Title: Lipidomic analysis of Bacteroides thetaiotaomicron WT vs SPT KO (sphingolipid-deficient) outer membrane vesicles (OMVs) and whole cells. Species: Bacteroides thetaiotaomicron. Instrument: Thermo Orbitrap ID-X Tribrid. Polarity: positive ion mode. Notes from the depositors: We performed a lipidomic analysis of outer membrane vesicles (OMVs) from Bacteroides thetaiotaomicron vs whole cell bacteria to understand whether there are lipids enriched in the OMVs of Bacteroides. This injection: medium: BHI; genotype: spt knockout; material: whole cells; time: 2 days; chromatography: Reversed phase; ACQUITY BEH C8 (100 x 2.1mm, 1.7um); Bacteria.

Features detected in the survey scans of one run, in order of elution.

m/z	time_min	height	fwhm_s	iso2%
544.853	13.39	1.5e5	117	-
641.816	13.39	7.4e4	65	-
685.804	13.39	6.4e4	4	-
579.843	13.39	5.7e4	13	-
652.515	13.39	5.2e4	5	-
716.788	13.39	4.8e4	7	-
952.726	13.40	5.6e4	3	-
568.870	13.40	5.6e4	26	-
379.927	13.40	5.5e4	7	-
814.771	13.40	5.3e4	3	-
232.928	13.40	1.8e5	3	-
674.811	13.40	9.2e4	21	-
215.921	13.40	7.6e4	48	-
694.785	13.40	7.1e4	3	-
480.887	13.40	6.6e4	54	-
770.773	13.40	6.6e4	51	-
674.437	13.40	6.3e4	9	-
717.775	13.40	6.3e4	4	-
350.902	13.40	5.6e4	122	-
214.954	13.40	5.4e4	3	-
1293.953	13.40	5.3e4	2	-
598.883	13.40	5.1e4	5	-
704.803	13.40	4.8e4	3	-
926.728	13.41	7.7e4	2	-
622.801	13.41	6.3e4	9	-
452.395	13.41	6.1e4	82	-
803.741	13.41	5.5e4	3	-
898.755	13.41	4.9e4	6	-
651.810	13.41	1.0e5	2	-
404.933	13.41	8.1e4	21	-
761.761	13.41	7.6e4	36	-
746.783	13.42	1.8e5	51	-
631.803	13.42	1.0e5	40	-
1309.920	13.42	8.7e4	15	-
365.912	13.42	8.6e4	24	-
864.758	13.42	7.8e4	21	-
611.811	13.43	7.5e4	34	-
332.316	13.43	7.3e4	62	-
539.838	13.43	6.2e4	5	-
776.795	13.43	5.9e4	20	-
